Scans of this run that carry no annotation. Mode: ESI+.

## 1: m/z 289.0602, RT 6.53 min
98.976	39
103.039	13
116.986	34
127.039	21
132.981	19
134.997	17
143.002	17
150.991	46
158.996	54
161.012	14
169.002	16
174.991	25
177.007	36
193.002	46
206.981	34
248.992	47
267.002	100
285.013	21

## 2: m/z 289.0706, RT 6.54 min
98.976	38
103.039	13
116.986	37
127.039	21
132.981	20
134.996	19
143.002	15
150.991	51
158.996	58
161.012	15
169.002	14
174.991	25
177.007	39
193.002	47
206.981	36
248.992	53
267.002	100
285.012	25

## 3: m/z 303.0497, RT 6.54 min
85.029	9
86.097	3
97.029	7
142.086	15
144.044	14
172.039	100
184.097	14
187.087	5
189.066	10
190.050	48
199.050	11
201.066	4
215.081	20
241.061	5
243.170	6
245.056	4
287.066	6
303.050	9

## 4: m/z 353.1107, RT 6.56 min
115.076	4
120.081	4
130.050	18
136.076	12
165.055	6
177.054	4
182.081	4
193.050	100
202.086	5

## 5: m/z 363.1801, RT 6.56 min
70.066	13
85.029	11
86.097	17
101.060	13
122.027	45
131.085	11
135.080	10
145.028	11
147.044	9
149.096	10
159.080	15
177.055	23
177.091	58
185.042	46
187.075	11
203.052	100
249.028	9
361.141	26

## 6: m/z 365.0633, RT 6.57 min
70.066	4
84.045	6
120.081	100
121.084	5
130.050	4
130.065	7
136.076	3
144.081	4
147.044	4
172.076	7
177.055	6
185.042	23
190.087	5
203.032	7
203.052	42
237.123	9
281.149	6

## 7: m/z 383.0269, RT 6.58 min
70.066	6
83.086	9
85.029	4
101.097	3
145.028	4
147.044	9
151.039	5
156.076	5
177.055	12
205.089	7
235.032	4
263.100	5
338.207	8
381.115	100

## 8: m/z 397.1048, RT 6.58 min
70.066	36
72.081	17
85.029	28
120.081	41
127.039	26
145.028	18
147.044	92
149.021	87
159.044	18
177.054	43
232.070	21
233.076	16
239.023	23
271.043	25
311.073	45
353.084	100
354.086	21
395.131	17

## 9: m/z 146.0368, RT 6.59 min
89.039	4
91.055	23
117.034	7
118.065	8
119.049	100
120.053	4
122.019	8

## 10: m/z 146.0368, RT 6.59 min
89.039	5
91.055	23
117.034	8
118.065	8
119.049	100
120.053	4
122.019	8

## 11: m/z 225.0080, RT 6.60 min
69.070	35
83.050	37
85.065	39
93.070	42
95.050	46
119.086	34
121.065	54
137.096	34
147.080	37
149.023	80
149.096	53
151.039	41
162.055	38
163.112	43
165.055	64
176.981	68
180.102	100
199.996	54

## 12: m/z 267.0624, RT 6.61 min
59.032	36
73.047	66
75.027	69
77.042	57
91.058	100
93.037	75
98.976	49
105.074	51
116.986	25
119.089	24
132.981	28
136.062	62
150.991	30
158.996	40
175.075	27
193.002	35
206.981	25
248.991	38

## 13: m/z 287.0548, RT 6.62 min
70.066	29
81.034	8
85.029	14
86.097	16
97.029	15
99.044	12
103.039	24
109.029	13
112.076	15
116.071	18
127.039	39
140.071	10
143.118	9
149.023	10
155.974	8
174.968	11
285.073	13
287.055	100

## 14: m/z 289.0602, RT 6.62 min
98.976	38
103.039	19
116.986	31
127.039	31
132.981	18
134.996	15
143.002	18
150.991	48
158.996	56
174.991	25
177.007	34
193.002	44
206.981	34
216.147	20
248.992	54
267.002	100
285.013	22
287.054	16

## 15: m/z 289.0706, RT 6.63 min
98.976	34
103.039	20
116.986	29
127.039	32
132.981	18
143.001	16
150.991	42
158.996	54
161.012	15
174.991	23
177.007	33
193.002	42
206.981	34
216.147	18
248.991	57
267.002	100
285.013	23
287.055	23

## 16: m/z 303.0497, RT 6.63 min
69.034	26
85.029	22
87.045	19
97.029	22
115.039	11
127.039	84
144.044	16
172.039	100
182.996	21
189.066	11
190.050	50
199.050	12
201.007	37
215.081	20
219.017	17
225.007	9
243.017	9
303.049	8

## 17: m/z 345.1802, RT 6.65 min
70.066	10
85.029	18
86.097	7
89.060	24
97.029	5
123.044	4
127.039	7
133.086	12
137.060	5
145.049	4
147.044	100
148.047	13
165.055	46
166.059	4
180.089	4
283.097	8
300.122	8
343.136	8

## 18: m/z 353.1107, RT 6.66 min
70.066	6
84.045	8
114.055	6
115.076	7
120.081	26
121.065	18
130.050	23
136.076	24
141.066	7
142.050	13
147.044	15
159.076	8
165.055	10
166.086	10
177.055	23
191.143	12
193.050	100
204.102	15

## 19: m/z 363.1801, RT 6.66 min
70.066	19
85.029	12
86.097	25
116.071	13
122.027	47
135.080	12
147.044	35
149.096	11
159.080	14
163.075	12
177.055	24
177.091	46
185.042	58
203.032	18
203.052	100
219.017	13
237.028	13
361.141	14

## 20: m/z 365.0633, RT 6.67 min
70.066	8
84.045	7
85.029	7
86.097	6
120.081	100
130.065	7
144.081	6
147.044	10
172.076	9
177.055	7
185.042	29
203.032	10
203.052	59
219.017	6
237.028	6
237.123	7
239.023	7
281.150	6

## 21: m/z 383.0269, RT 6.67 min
70.066	20
83.086	14
85.029	21
103.039	11
110.072	11
120.081	14
127.039	22
145.050	11
147.044	55
151.039	9
156.077	17
177.054	17
207.065	13
213.123	15
235.032	14
263.100	13
338.207	19
381.115	100

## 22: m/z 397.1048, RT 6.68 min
69.034	8
70.066	6
81.034	4
85.029	30
97.029	12
103.040	5
109.029	6
120.081	5
127.039	21
131.049	100
145.049	7
147.044	18
148.052	10
163.075	40
177.054	8
234.085	9
235.094	12
239.023	6

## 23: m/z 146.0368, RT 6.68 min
91.055	20
119.049	100
120.053	3
122.019	7

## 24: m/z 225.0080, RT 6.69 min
73.029	29
85.065	33
119.049	27
121.065	16
140.047	23
147.044	80
149.023	20
149.096	28
155.070	46
163.111	17
175.039	100
176.981	21
181.049	58
191.106	20
192.039	26
199.996	18
207.065	86
209.115	16

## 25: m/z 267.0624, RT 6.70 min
59.032	22
61.011	18
73.047	41
75.027	49
77.042	54
91.058	100
93.037	77
97.102	15
98.976	19
105.074	49
119.089	21
136.062	34
150.991	15
152.057	15
158.996	20
193.002	15
245.229	13
248.991	17

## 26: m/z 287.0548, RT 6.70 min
69.034	4
70.066	15
72.081	4
81.034	4
85.029	9
86.097	9
97.029	12
99.044	8
103.039	10
109.029	7
116.071	11
127.039	23
127.087	4
143.118	5
146.060	7
285.072	6
285.130	8
287.055	100

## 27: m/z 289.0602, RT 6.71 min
97.029	21
98.976	36
103.039	24
116.986	29
127.039	45
143.002	19
150.991	38
158.996	51
161.012	20
174.991	25
177.007	34
193.002	39
206.981	29
246.170	32
248.992	51
267.002	100
285.013	19
287.054	38

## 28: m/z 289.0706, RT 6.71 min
97.029	21
98.976	33
103.039	23
116.986	28
127.039	46
143.002	21
150.991	42
158.997	45
174.992	26
177.007	34
193.002	35
206.981	24
228.160	18
246.170	39
248.992	52
267.002	100
285.012	20
287.055	40

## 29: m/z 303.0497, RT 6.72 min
69.034	36
85.029	28
87.044	24
97.029	24
98.976	9
115.039	13
116.986	8
127.039	100
128.042	8
164.986	8
172.039	35
182.996	25
190.050	19
201.007	48
219.017	20
225.007	10
243.017	12
303.048	8

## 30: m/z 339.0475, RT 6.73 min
60.056	15
86.035	17
96.081	8
120.081	16
127.087	11
147.044	88
148.047	9
163.038	29
177.055	19
179.034	15
209.165	12
210.050	18
234.124	100
235.127	23
265.093	14
293.087	50
311.098	72
312.101	11

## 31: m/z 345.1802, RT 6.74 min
70.066	7
85.029	18
86.097	4
89.060	88
90.064	5
97.029	4
127.039	5
133.086	45
134.089	3
145.050	4
147.044	100
148.047	11
151.039	3
165.055	45
166.058	5
177.112	7

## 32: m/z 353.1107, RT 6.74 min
70.066	12
86.097	16
120.081	63
121.065	10
130.050	14
136.075	13
142.050	30
147.044	45
166.086	24
177.054	25
181.049	36
186.091	9
193.050	100
222.044	17
232.097	11
240.055	10
351.085	9
351.190	20

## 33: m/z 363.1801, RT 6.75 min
70.066	56
86.097	32
98.976	47
116.986	18
120.081	43
147.044	54
161.012	30
177.091	41
185.042	59
203.052	100
219.017	99
221.012	41
237.028	88
239.023	93
257.034	19
291.093	31
319.087	40
335.108	18

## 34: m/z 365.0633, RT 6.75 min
84.081	12
86.097	11
98.976	16
120.081	100
156.066	21
161.012	12
185.042	17
203.052	43
219.017	25
221.012	16
237.028	27
239.022	33
257.032	13
271.109	15
281.149	59
291.094	14
319.086	14
363.162	21

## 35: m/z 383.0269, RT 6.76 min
70.066	45
83.086	14
85.029	28
110.071	25
120.081	26
127.039	16
147.044	49
151.039	8
156.077	27
166.086	18
175.039	9
177.055	24
205.089	17
207.066	29
213.124	25
255.065	20
338.208	49
381.115	100

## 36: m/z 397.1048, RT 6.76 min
56.965	14
70.066	36
72.081	13
84.045	8
85.029	41
86.097	18
97.029	24
120.081	18
127.039	82
131.049	100
147.044	49
163.075	38
177.055	29
234.086	19
235.093	28
239.023	27
257.032	21
261.027	14

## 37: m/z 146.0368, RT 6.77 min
91.055	22
119.049	100
120.053	4
122.019	18
124.015	3

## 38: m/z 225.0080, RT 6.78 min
73.029	36
93.070	33
95.049	37
119.049	37
119.086	34
121.065	39
127.039	40
147.044	100
149.023	67
155.070	56
165.055	37
175.039	90
176.981	44
181.050	91
199.997	38
201.008	53
207.065	70
207.101	36

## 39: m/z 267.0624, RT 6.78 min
59.032	16
61.011	12
73.047	30
75.027	34
77.042	50
79.022	14
91.058	100
93.037	81
97.102	14
105.073	43
111.117	13
114.073	9
119.089	18
133.104	13
136.062	29
147.120	9
158.996	8
245.229	11

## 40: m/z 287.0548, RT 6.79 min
70.066	19
84.081	8
85.029	14
86.097	14
97.029	25
98.976	7
99.045	17
103.039	24
109.029	14
116.071	16
127.039	46
140.071	10
143.118	10
173.012	7
224.059	7
270.052	11
285.082	17
287.055	100

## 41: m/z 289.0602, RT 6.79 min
85.029	29
97.029	48
98.976	36
99.044	30
103.039	44
116.986	29
127.039	97
150.991	40
158.996	57
174.991	27
177.007	36
193.002	40
206.981	30
228.159	28
246.170	42
248.992	53
267.002	100
287.055	32

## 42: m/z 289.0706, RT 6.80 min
85.029	26
97.029	50
98.976	36
103.039	47
109.029	33
116.986	32
127.039	89
150.991	43
158.996	55
174.991	28
177.007	33
193.002	34
206.981	30
228.159	23
246.170	46
248.992	52
267.002	100
287.055	42

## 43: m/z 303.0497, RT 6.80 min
69.034	29
85.029	26
86.097	11
87.044	20
97.029	24
115.039	13
127.039	100
141.055	10
163.039	10
172.040	32
173.012	10
182.996	20
190.050	16
201.007	49
219.017	22
243.017	13
243.170	19
303.051	30

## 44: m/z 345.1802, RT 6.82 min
70.066	6
85.029	18
86.097	11
89.060	63
97.029	5
116.071	5
127.039	6
133.086	35
137.060	5
145.049	5
147.044	100
148.047	11
151.039	23
152.042	6
165.055	46
166.058	5
204.065	7
343.137	5

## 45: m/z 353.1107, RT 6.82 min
70.066	46
84.045	15
86.097	82
120.081	36
130.050	19
136.076	15
142.050	18
147.044	100
148.047	12
159.076	10
166.086	14
177.055	31
181.049	25
183.150	17
191.143	10
193.049	53
222.044	11
240.054	10

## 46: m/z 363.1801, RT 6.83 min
70.066	20
84.081	16
85.029	17
86.097	24
116.071	16
120.081	17
122.027	14
147.044	33
158.996	14
177.054	18
177.090	14
185.042	34
203.052	100
219.017	26
237.028	14
239.023	22
305.156	22
319.086	13

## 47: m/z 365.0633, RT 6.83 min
70.066	20
84.081	16
86.097	16
110.071	11
120.081	100
147.044	23
156.065	14
185.042	41
203.052	99
219.017	21
237.028	19
239.023	25
271.107	51
281.149	43
287.102	14
299.103	10
350.135	15
363.162	33

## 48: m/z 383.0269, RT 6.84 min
70.066	56
85.029	39
86.097	27
102.092	20
110.072	43
120.081	26
127.039	25
147.044	100
148.047	21
156.077	22
177.055	31
207.066	21
213.123	37
235.031	24
255.065	20
293.186	25
338.206	78
381.114	69

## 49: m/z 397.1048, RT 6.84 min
56.965	17
70.066	36
84.081	16
85.029	45
86.097	15
97.029	25
120.081	29
127.039	44
131.049	100
147.044	57
163.075	34
166.086	15
177.054	20
235.093	17
239.023	58
243.017	25
257.033	24
261.028	17

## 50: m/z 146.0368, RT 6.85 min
91.055	24
119.049	100
120.053	4
122.019	10

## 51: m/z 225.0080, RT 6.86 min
85.065	14
93.070	11
95.049	14
121.065	20
131.086	12
147.044	20
149.023	21
149.096	10
155.070	14
163.112	10
165.055	13
167.070	100
175.039	26
176.980	16
181.049	13
191.107	11
199.996	14
207.064	20

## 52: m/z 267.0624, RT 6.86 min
59.032	17
61.011	11
73.047	32
75.027	34
77.042	51
79.022	16
91.058	100
93.037	77
97.102	16
98.976	11
105.073	45
111.117	11
119.089	22
133.104	13
136.062	32
150.991	12
158.996	13
245.230	13

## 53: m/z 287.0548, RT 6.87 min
70.066	16
81.034	6
85.029	8
86.097	15
97.029	10
99.044	6
103.039	11
109.029	6
116.071	8
127.039	22
143.118	6
157.076	8
158.060	6
203.082	18
263.904	5
270.050	5
285.082	12
287.055	100

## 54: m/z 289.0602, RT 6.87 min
97.029	25
98.976	38
116.986	30
127.039	48
150.991	35
157.076	27
158.996	51
174.991	23
177.007	28
193.002	36
203.081	53
206.981	30
228.159	36
246.170	48
248.991	60
267.002	100
285.012	24
287.055	47

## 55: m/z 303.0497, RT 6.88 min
69.034	28
85.029	27
87.045	21
97.029	22
98.976	10
115.039	11
116.986	10
127.039	100
172.039	21
182.996	19
190.050	12
201.007	41
204.150	9
219.018	21
225.006	11
243.018	9
243.170	24
303.050	35

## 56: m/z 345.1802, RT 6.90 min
85.029	19
86.097	7
89.060	45
97.029	6
127.039	7
133.086	24
137.060	6
144.011	6
147.044	100
148.047	10
151.039	23
152.042	7
165.055	48
166.058	6
204.065	10
265.074	15
283.085	24
343.137	5

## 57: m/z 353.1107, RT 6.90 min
69.071	14
70.066	78
76.040	18
84.045	25
86.097	100
90.055	14
120.081	43
130.050	19
136.076	13
142.050	12
147.044	66
158.028	10
166.087	18
177.055	24
181.049	29
183.149	23
193.049	41
222.113	10

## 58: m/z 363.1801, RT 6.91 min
70.066	23
81.034	20
86.097	24
140.070	14
147.044	28
154.086	15
166.086	14
185.042	54
192.065	19
203.053	100
208.097	19
219.017	16
237.028	17
239.022	16
265.074	33
283.086	62
346.210	38
361.181	17

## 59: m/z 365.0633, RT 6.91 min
70.066	20
86.097	22
120.081	35
147.044	13
147.092	10
177.055	12
185.042	46
203.053	100
219.017	12
237.028	14
239.022	17
265.075	9
271.107	13
281.150	75
283.084	11
346.210	22
350.135	23
363.162	13

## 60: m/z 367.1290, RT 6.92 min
70.066	7
86.097	9
120.081	19
145.028	8
147.044	5
147.091	10
156.065	6
177.055	33
185.042	6
201.007	5
203.052	13
271.108	12
281.149	100
282.152	16
324.155	10
350.134	33
351.139	6
365.104	6

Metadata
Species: Glycine max
MS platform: Q Exactive
Sample: method: positive ion mode, Q Exactive, MS2
Title: Glycine max (soybean)-MS2
Accession: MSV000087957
